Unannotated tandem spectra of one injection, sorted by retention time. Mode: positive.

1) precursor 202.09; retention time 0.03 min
96.0440:19; 98.9976:18; 123.9750:118; 131.9190:87; 145.8973:999; 159.8591:22; 166.0689:13; 169.9701:41; 174.1108:44; 184.0897:47; 184.8608:222; 187.0104:18

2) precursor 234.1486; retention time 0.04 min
70.0290:30; 95.9490:35; 119.0049:103; 119.9533:84; 145.9450:679; 147.0619:121; 147.9272:983; 155.0284:26; 157.8247:40; 159.8911:390; 171.9543:44; 175.1667:540; 176.1244:311; 178.0335:26; 185.9772:60; 188.0505:232; 191.8826:30; 198.0474:35; 203.9826:44; 206.1510:582; 216.1258:119; 216.9349:999

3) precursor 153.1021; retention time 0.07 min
84.0207:901; 94.0833:20; 107.1150:62; 108.8840:65; 120.9029:234; 125.0764:112; 134.9467:999; 136.0262:62

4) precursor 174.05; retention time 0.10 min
103.9522:13; 117.8770:122; 127.8784:17; 129.9147:23; 131.9670:999; 138.0734:25; 141.0274:31; 141.8610:366; 145.0732:145; 146.0659:135; 156.0800:43; 156.9895:176; 157.9812:35; 158.9937:159; 159.9014:49

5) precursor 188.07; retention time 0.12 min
83.1103:14; 87.9770:61; 126.0285:12; 139.1724:40; 145.8494:999; 155.9332:129; 156.9855:32; 160.1290:43; 169.9748:56; 171.0193:214; 172.8198:56

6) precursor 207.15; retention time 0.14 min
68.9406:32; 88.9803:370; 104.9546:16; 117.0443:23; 118.9238:25; 129.0740:165; 131.9698:61; 132.9127:423; 136.9605:45; 144.9936:276; 147.0234:17; 149.0367:37; 150.9095:999; 162.0445:62; 162.9305:62; 165.0064:274; 170.9110:25; 172.1090:27; 174.8426:247; 178.8732:91; 189.0563:98; 189.8471:423

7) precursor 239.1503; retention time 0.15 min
71.9787:50; 74.0506:19; 78.0320:62; 133.0149:35; 138.9250:18; 155.1544:12; 158.9503:12; 165.0493:16; 166.0850:52; 170.7975:194; 179.0626:27; 182.0369:999; 195.1365:378; 196.9767:30; 202.8959:16; 206.9315:232; 220.9710:166; 222.1468:15

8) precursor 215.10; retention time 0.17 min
71.9006:186; 82.9961:45; 97.0435:83; 101.8942:85; 103.0288:85; 105.9402:902; 114.9197:116; 130.8236:211; 135.8750:136; 147.0107:60; 150.9507:999; 154.8981:73; 157.9641:86; 158.9290:40; 171.0654:73; 179.1224:64; 183.0832:118; 185.8760:260; 186.9378:872; 196.9370:178; 197.9027:63; 200.1131:39

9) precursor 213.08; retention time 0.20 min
71.9482:999; 77.9261:706; 81.0462:39; 87.9692:877; 92.9167:18; 130.1667:24; 130.9888:141; 140.8650:85; 152.9689:171; 154.9167:17; 156.9489:66; 163.0000:26; 164.0121:182; 167.0528:184; 170.1074:50; 171.0761:491; 176.9624:53; 180.8588:651; 185.1904:50; 194.9750:433; 195.8371:580; 197.9598:38

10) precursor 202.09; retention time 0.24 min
124.0938:118; 131.9687:96; 145.8776:999; 166.0756:14; 170.0286:30; 173.9749:69; 184.0090:13; 185.0293:188; 187.1757:18

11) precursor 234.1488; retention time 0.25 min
72.0333:46; 90.8943:38; 99.0014:104; 119.1300:44; 119.9060:113; 133.8766:41; 145.9325:360; 147.9803:681; 158.1504:35; 160.0584:328; 171.9974:50; 173.9622:25; 174.9042:393; 175.9966:347; 178.0426:28; 186.1446:69; 187.9019:338; 198.0724:28; 200.0062:85; 206.1148:548; 215.9722:54; 216.9283:999

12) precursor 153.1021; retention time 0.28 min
94.9709:60; 110.9631:139; 121.1201:84; 124.9716:54; 134.9830:999; 135.9155:182

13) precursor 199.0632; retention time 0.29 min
71.9042:999; 113.0265:22; 123.9662:37; 125.0055:163; 125.9043:453; 127.9071:449; 135.0226:358; 140.0303:30; 141.9747:54; 143.0332:25; 149.1089:35; 150.8093:53; 153.1300:33; 153.9176:53; 155.0456:39; 156.9696:35; 162.9525:103; 163.8013:21; 166.9366:243; 170.9280:97; 180.9579:206; 181.8366:96

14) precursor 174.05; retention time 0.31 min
60.0561:10; 74.0284:15; 90.0939:21; 95.9520:13; 117.9982:158; 127.9534:39; 129.9708:32; 131.0477:31; 131.8987:999; 141.0048:15; 144.0219:39; 145.0537:64; 145.9648:80; 155.9877:43; 157.0765:107; 158.9820:147

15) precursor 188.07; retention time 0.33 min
131.9460:10; 145.8705:999; 154.9685:14; 155.8893:150; 160.0285:123; 170.0613:39; 170.8176:144; 173.1374:66

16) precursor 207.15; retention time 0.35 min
81.0312:18; 88.9544:336; 101.0084:23; 125.0992:46; 126.9747:12; 129.1400:225; 131.8491:24; 132.8718:461; 137.0451:86; 145.0243:258; 146.9426:18; 148.1092:13; 150.9336:999; 161.0778:12; 162.0474:43; 164.9151:327; 173.9741:62; 174.8029:236; 179.1787:21; 188.8918:272; 189.8886:556

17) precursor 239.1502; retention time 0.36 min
78.0121:28; 91.0458:27; 127.1276:13; 132.9579:44; 139.0202:14; 164.9915:19; 166.0011:32; 171.0385:86; 181.9902:999; 193.9346:23; 195.1050:320; 196.2068:12; 196.9302:45; 204.8640:11; 206.8718:433; 211.1377:25; 221.0755:177; 221.8983:58; 224.7917:15

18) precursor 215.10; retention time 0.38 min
72.0066:203; 92.0093:56; 96.9977:36; 101.9967:106; 103.0225:77; 105.9646:680; 106.8899:54; 107.9312:112; 108.8744:45; 120.0935:50; 130.8584:120; 141.8327:118; 151.0375:999; 154.8990:76; 159.0195:38; 166.9512:67; 182.9848:198; 185.9203:286; 186.9491:995; 196.9009:256; 197.8582:75; 198.9896:49

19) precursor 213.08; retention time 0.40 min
71.9606:999; 77.9324:990; 88.0125:831; 106.0309:69; 113.0496:68; 126.9167:17; 131.0436:54; 148.9533:38; 153.0157:246; 155.9963:64; 164.0622:323; 167.0186:344; 167.9350:51; 168.9980:90; 170.1895:187; 171.0662:548; 178.8208:59; 180.8592:768; 185.0509:201; 194.9555:891; 196.2080:164

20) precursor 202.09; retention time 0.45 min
124.0821:168; 131.9040:95; 134.0917:11; 141.9069:17; 145.8953:999; 169.8323:33; 174.0439:97; 183.9286:25; 184.9588:336

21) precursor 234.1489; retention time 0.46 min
71.9218:37; 90.9715:25; 119.1472:72; 120.0565:77; 129.0359:46; 145.9818:341; 147.0305:47; 148.0179:747; 160.1196:419; 174.0953:68; 174.9221:306; 176.1264:318; 177.9797:58; 187.9492:495; 193.0918:29; 198.9430:100; 199.8186:152; 202.1645:34; 203.8588:27; 205.9738:975; 216.0412:163; 216.9914:999

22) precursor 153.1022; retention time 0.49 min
83.0363:88; 83.9285:935; 93.0000:39; 95.0662:371; 108.9282:132; 110.9920:189; 120.8406:337; 124.9427:504; 134.9989:999; 136.0401:318

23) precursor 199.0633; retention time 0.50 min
74.1028:135; 95.0833:14; 97.1108:39; 99.9247:32; 113.0033:30; 117.0345:50; 125.0079:177; 125.9021:999; 127.9109:559; 128.9673:41; 134.8818:569; 138.9600:31; 139.8699:49; 143.0364:91; 156.0438:102; 156.9444:92; 166.8731:304; 170.8824:32; 178.8459:71; 180.9867:722; 181.8197:157; 184.1959:27

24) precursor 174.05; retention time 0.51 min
78.9631:66; 96.1057:28; 117.9859:262; 120.1083:10; 129.9160:14; 131.9029:999; 138.1181:41; 140.8728:24; 143.9216:14; 145.0532:155; 145.9328:134; 156.0394:44; 156.9282:293; 157.9596:22; 159.0231:344; 159.9791:32

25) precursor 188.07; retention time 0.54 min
73.9823:27; 87.9360:45; 109.9596:18; 145.8917:999; 155.9078:121; 159.8920:138; 170.0486:29; 171.0185:155; 173.0481:98; 173.8465:31

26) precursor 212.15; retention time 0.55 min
99.9875:30; 110.1324:19; 114.0022:21; 127.8261:38; 152.8040:30; 155.9412:142; 162.9098:256; 166.0552:14; 168.0493:19; 169.9653:999; 179.9167:102; 183.9940:83; 194.0113:75; 195.0281:251

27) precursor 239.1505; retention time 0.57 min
71.9562:84; 78.0384:26; 88.9184:20; 132.8251:81; 136.8277:14; 156.0382:13; 159.0268:33; 165.8981:25; 171.0100:179; 178.9922:25; 182.0997:999; 182.9038:14; 184.0806:13; 193.0540:38; 195.1351:312; 196.9812:14; 203.0869:15; 206.8877:316; 210.9879:15; 220.7810:83; 221.9740:58; 225.1143:13

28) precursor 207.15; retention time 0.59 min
71.9430:410; 88.8792:356; 96.9440:16; 100.9769:49; 119.0347:43; 124.9460:12; 129.0542:188; 132.9167:455; 145.0271:295; 149.0247:15; 150.9193:999; 160.8900:138; 162.1711:33; 164.9469:380; 170.9237:43; 174.9500:320; 176.9058:32; 177.8714:11; 178.9550:28; 188.9720:208; 189.8591:386; 191.8350:21

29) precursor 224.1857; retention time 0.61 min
114.0053:20; 133.8840:13; 141.8380:111; 144.0429:38; 147.8994:37; 151.9794:29; 156.1131:12; 163.0675:76; 166.0494:10; 169.9709:999; 179.9653:18; 184.0145:619; 190.9056:31; 196.2094:10; 198.0107:70; 208.0003:48; 209.1518:123; 211.0859:17

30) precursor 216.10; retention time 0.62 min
100.1200:10; 103.8847:49; 105.8786:16; 107.0003:25; 109.9156:17; 127.0917:30; 133.0972:36; 150.9541:13; 151.9745:57; 160.2005:11; 169.8685:34; 171.0612:201; 172.1148:11; 173.1879:62; 173.9492:999; 183.9447:12; 188.0384:71; 197.9226:130; 199.0157:354; 201.0751:25

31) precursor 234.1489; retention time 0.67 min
91.0668:42; 119.0734:60; 119.9932:161; 132.9393:44; 134.9193:26; 145.9097:453; 147.8892:765; 152.1347:62; 158.0692:62; 158.9930:69; 160.0987:236; 170.9957:60; 174.0832:40; 175.0936:397; 175.9224:317; 187.9764:381; 188.9251:33; 200.2543:44; 202.0480:274; 206.0043:606; 215.7845:999; 216.9710:760

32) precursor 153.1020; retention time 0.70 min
57.0833:23; 83.9793:546; 92.9599:104; 94.9145:286; 110.0833:33; 110.9595:104; 116.8964:139; 120.8678:575; 124.9710:78; 125.9167:35; 134.8595:999; 136.0780:158

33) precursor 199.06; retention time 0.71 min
74.0639:28; 96.9822:58; 98.9616:60; 112.9488:98; 114.0837:42; 124.9549:453; 126.0672:576; 126.8287:134; 127.8368:212; 134.8393:456; 139.0081:39; 139.8725:81; 142.9699:269; 151.9418:26; 153.0462:169; 154.1004:60; 156.0905:99; 166.8912:330; 169.0286:52; 170.9121:999; 181.0980:413; 181.8667:118

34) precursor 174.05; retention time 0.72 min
78.9569:23; 99.9006:17; 105.9943:26; 118.0149:49; 128.0207:65; 131.8736:999; 140.9312:30; 144.9750:79; 145.9931:146; 156.0387:29; 157.1251:131; 157.8179:16; 159.0491:193

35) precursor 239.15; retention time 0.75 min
71.9570:60; 78.0892:24; 82.9955:246; 84.8900:19; 140.0189:16; 156.8964:17; 163.0464:21; 165.8859:27; 169.1067:17; 170.8730:200; 174.9246:23; 178.9930:39; 181.9911:742; 182.8143:15; 192.9255:211; 194.0813:18; 194.8627:999; 206.8661:256; 211.2400:25; 211.9968:15; 220.8751:62; 221.8881:35

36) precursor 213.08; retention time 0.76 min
71.9515:199; 77.9875:152; 87.9144:101; 123.0464:36; 127.0557:20; 130.9496:12; 139.9845:30; 143.0633:29; 144.9865:42; 152.8499:86; 155.0315:28; 157.1336:18; 163.9450:14; 166.8656:999; 169.0097:18; 170.9775:111; 172.9747:26; 178.7873:12; 180.1531:16; 180.8078:581; 194.9605:141; 195.9203:74

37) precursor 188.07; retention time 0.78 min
83.0405:15; 110.0451:36; 118.9530:11; 123.9167:10; 127.8977:74; 141.8881:49; 145.1252:40; 145.8661:999; 153.1841:52; 158.0881:29; 160.0476:148; 170.1426:265; 170.9948:122; 173.1064:113

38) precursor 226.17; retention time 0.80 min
82.9543:63; 84.8925:18; 127.0470:59; 140.1656:60; 142.0301:171; 144.0268:41; 155.9596:22; 157.9728:208; 163.0399:42; 165.0367:19; 166.0447:140; 170.0446:999; 177.1372:25; 177.8577:16; 179.8501:63; 180.8716:19; 181.9153:173; 183.9592:778; 193.9532:85; 197.9946:87; 208.0118:454; 216.9535:26

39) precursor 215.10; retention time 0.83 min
80.9227:161; 88.8683:79; 96.8859:109; 98.9688:49; 105.9253:216; 114.8945:50; 130.9659:85; 132.0849:35; 139.9713:57; 151.0614:359; 153.1680:39; 154.9107:37; 156.8769:106; 159.0417:207; 170.8395:555; 182.9591:999; 184.1501:38; 186.0351:244; 186.8764:818; 196.9565:305; 197.9601:173; 200.8403:139

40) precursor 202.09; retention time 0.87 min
69.9243:15; 72.0079:15; 81.9623:100; 96.0445:17; 101.9882:21; 110.0660:25; 123.9552:75; 126.9134:14; 130.8919:30; 131.9550:44; 139.1065:21; 141.9400:27; 142.9199:78; 145.8618:999; 156.1517:17; 158.1011:49; 163.8899:24; 166.0565:159; 171.8687:18; 173.9331:95; 184.0033:474; 184.8750:410

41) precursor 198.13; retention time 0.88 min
71.0002:77; 82.9660:75; 85.0228:300; 86.9060:29; 100.0220:40; 109.9470:34; 111.9527:79; 113.9393:271; 124.0172:89; 125.0360:91; 127.9589:999; 138.9563:56; 140.1475:66; 141.9130:31; 150.8807:44; 152.9209:203; 153.8716:48; 154.9989:247; 165.9548:65; 170.0771:126; 180.0159:402; 180.8729:435

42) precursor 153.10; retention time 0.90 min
57.0392:74; 83.9097:320; 108.9318:268; 121.0997:270; 135.1323:999; 136.0229:495

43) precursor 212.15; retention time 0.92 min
97.9033:42; 108.0020:39; 113.9413:59; 123.9965:17; 138.0845:18; 140.8743:59; 141.8379:38; 143.0939:21; 144.0031:23; 150.1136:24; 151.9284:30; 163.0746:46; 165.8530:119; 166.9126:19; 168.0813:43; 168.9412:25; 169.9509:999; 177.0871:22; 179.8178:63; 183.9494:79; 193.9794:459; 194.8298:101

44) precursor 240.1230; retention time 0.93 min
79.9177:29; 109.9866:23; 113.9217:35; 123.8469:75; 128.9656:23; 152.0643:34; 156.1163:52; 157.9007:188; 171.1134:29; 172.0802:220; 181.9621:28; 182.8321:98; 185.8976:999; 194.0611:48; 195.8863:59; 197.9952:33; 199.9507:819; 206.0992:30; 212.1109:44; 213.9442:42; 223.9726:363; 224.9007:99

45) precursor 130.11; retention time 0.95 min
59.8979:999; 70.9906:46; 84.9004:169; 86.0241:16; 87.9341:110; 111.9688:185; 113.0502:261

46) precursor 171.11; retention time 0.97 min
83.0667:18; 87.9050:11; 88.9067:999; 99.9188:34; 101.0952:16; 108.9492:13; 110.9980:37; 111.9749:42; 113.0153:40; 114.0717:19; 124.9538:11; 125.9255:33; 126.9758:159; 134.9176:21; 135.9113:16; 138.8886:110; 139.8796:53; 140.9934:76; 142.9930:15; 152.9275:467; 153.9373:169; 156.0842:12

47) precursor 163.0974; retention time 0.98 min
94.8767:125; 96.9353:347; 101.9953:14; 106.0277:42; 108.0359:24; 115.0464:10; 119.8752:219; 121.0117:318; 121.9395:999; 123.0553:146; 131.9399:17; 132.9023:147; 134.8877:66; 137.0196:67; 138.0357:37; 147.0597:58; 147.9646:192

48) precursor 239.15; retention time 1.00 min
112.9309:32; 123.0187:17; 127.0230:84; 132.9863:14; 147.8992:18; 148.9906:189; 153.0229:38; 164.9166:15; 165.9730:39; 169.0645:29; 171.0041:19; 178.9317:98; 179.8941:349; 180.7856:15; 182.0273:999; 190.9775:18; 193.0639:15; 193.9988:29; 194.9691:381; 207.0500:37; 220.9513:369; 221.9634:47

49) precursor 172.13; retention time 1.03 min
60.0377:20; 83.9238:20; 88.9519:174; 89.8793:163; 95.9355:73; 99.9317:18; 101.1148:41; 109.8895:73; 111.9358:42; 113.0355:29; 113.9530:73; 114.9077:46; 116.0749:16; 126.0129:122; 126.9567:52; 127.8798:419; 129.1216:55; 136.1479:15; 139.9343:92; 144.0729:70; 153.9530:999; 154.9584:900

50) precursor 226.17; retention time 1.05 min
84.0106:11; 96.9182:11; 140.0353:15; 140.9465:81; 141.8911:35; 165.8944:18; 166.8599:77; 169.9616:264; 179.8370:999; 181.0276:16; 183.9802:217; 194.0058:27; 196.0495:12; 197.9384:13; 207.9967:145; 209.1052:25

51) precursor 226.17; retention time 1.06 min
55.9080:20; 99.0749:21; 101.8789:21; 121.9647:47; 139.9763:606; 141.1017:78; 142.0719:198; 149.9720:999; 170.1034:242; 172.8117:20; 173.1549:23; 184.1190:114

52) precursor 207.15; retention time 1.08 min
71.9294:268; 89.0181:91; 102.0150:160; 124.0275:57; 128.9506:78; 132.9982:107; 134.0361:97; 135.0202:215; 135.9781:67; 137.0620:86; 142.8907:71; 144.9891:104; 145.9755:273; 147.8075:738; 150.0689:87; 150.8576:214; 161.9540:90; 162.9999:92; 164.9540:335; 179.0341:231; 188.9164:307; 189.8732:999

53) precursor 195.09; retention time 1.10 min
69.9735:99; 98.8525:79; 108.0937:61; 108.9484:59; 109.9678:146; 111.8468:67; 123.9908:59; 124.9718:63; 126.9084:799; 132.0323:144; 132.9247:403; 134.0404:71; 134.9803:133; 137.8914:881; 149.0405:85; 149.9400:139; 151.0208:265; 164.0442:105; 166.9664:106; 174.9634:76; 176.9685:661; 177.9319:999

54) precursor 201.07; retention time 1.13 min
70.9295:44; 71.9324:84; 99.9767:66; 110.9734:51; 111.9947:44; 113.9477:55; 129.9231:51; 136.9893:75; 138.8416:148; 141.8524:999; 143.0430:45; 155.0397:34; 155.9730:81; 157.0302:69; 159.8688:94; 164.9785:119; 168.9232:150; 169.9278:105; 173.0150:75; 182.9748:811; 183.8913:317; 185.9265:41

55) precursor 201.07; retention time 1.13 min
51.0054:346; 56.9694:287; 89.1031:365; 96.0222:289; 101.0078:999; 107.0724:490; 124.0239:536; 142.0358:440; 146.0591:535; 160.0754:642; 170.0592:972; 172.0741:465; 185.0703:836; 186.0784:670

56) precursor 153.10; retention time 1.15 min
80.9115:73; 83.0094:99; 83.9737:377; 86.0833:10; 92.8611:26; 94.0380:32; 94.9998:52; 97.0544:25; 107.0484:29; 109.0052:277; 109.9257:203; 111.1174:103; 112.0333:25; 121.0541:90; 122.9321:46; 124.0735:33; 125.0389:61; 125.9167:12; 134.9599:999; 135.9160:203

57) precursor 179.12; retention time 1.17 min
58.0154:68; 59.0311:118; 59.9644:87; 83.9718:78; 101.9126:563; 102.9470:999; 119.0810:91; 119.8875:254; 120.9080:514; 121.9475:441; 131.9811:71; 132.9078:87; 134.0312:219; 134.9641:917; 136.0075:164; 136.9910:152; 147.9122:680; 149.9875:136; 151.0710:145; 160.9692:743; 162.0917:325; 164.0509:141

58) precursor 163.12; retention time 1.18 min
79.9786:28; 83.8781:153; 93.9747:18; 101.0697:19; 105.8833:485; 120.0143:92; 129.9382:183; 131.8587:999; 133.8703:25; 134.9605:25; 136.0014:24; 145.0650:34; 146.0975:27; 154.1469:14

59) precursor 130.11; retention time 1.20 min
59.9527:999; 69.9780:77; 71.0124:44; 72.0000:10; 74.0440:71; 84.9126:272; 87.9776:212; 100.1304:30; 102.0000:12; 112.0445:315; 113.0199:343

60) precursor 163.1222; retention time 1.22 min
78.9156:29; 96.0461:20; 96.9360:56; 99.9520:13; 100.9873:78; 106.1162:107; 107.9942:149; 110.0815:49; 118.9987:51; 119.8842:33; 121.0298:38; 121.8593:361; 122.9273:457; 123.9594:18; 125.1096:20; 133.0327:18; 133.9638:21; 134.9655:122; 136.9269:326; 146.9545:999; 147.8446:588; 149.9537:69

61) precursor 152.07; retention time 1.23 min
72.0316:84; 83.8680:13; 94.1216:24; 105.9527:66; 107.0141:128; 108.9492:122; 109.9223:266; 110.9455:46; 120.9368:57; 122.9640:83; 123.8699:76; 133.8687:999; 135.0215:116; 135.9416:25; 137.0166:57

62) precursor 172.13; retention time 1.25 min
59.0311:61; 69.9307:62; 71.9521:274; 83.9816:38; 88.8949:76; 89.9689:44; 95.8859:188; 96.9680:97; 97.9653:59; 99.9548:42; 111.9440:347; 112.8859:87; 113.9156:819; 115.9371:134; 125.8803:34; 128.0077:193; 129.9037:70; 135.9229:179; 140.0289:80; 144.0212:34; 153.8824:999; 154.9453:253

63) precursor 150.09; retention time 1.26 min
56.0406:31; 58.0377:202; 80.1139:53; 81.9129:90; 85.9307:141; 91.0878:95; 93.9108:96; 103.0833:18; 104.9565:51; 106.0013:224; 106.9202:436; 119.0325:64; 119.9131:188; 121.0771:340; 121.9831:796; 123.0225:357; 126.1667:23; 132.0142:341; 133.0035:406; 134.9977:999; 139.9827:375; 141.0000:19

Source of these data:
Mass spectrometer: LTQ Orbitrap XL
Preparation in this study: LC-HRMS/MS on LTQ Orbitrap XL, positive electrospray ionization mode.
Study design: Non-target screening of polar organic contaminants in Swiss wastewater effluent using high resolution MS/MS.
Method: positive mode, LTQ Orbitrap XL
Material: wastewater effluent
Data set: Characterising Swiss Wastewater with HR-MS/MS 2014
Tags: Wastewater effluent
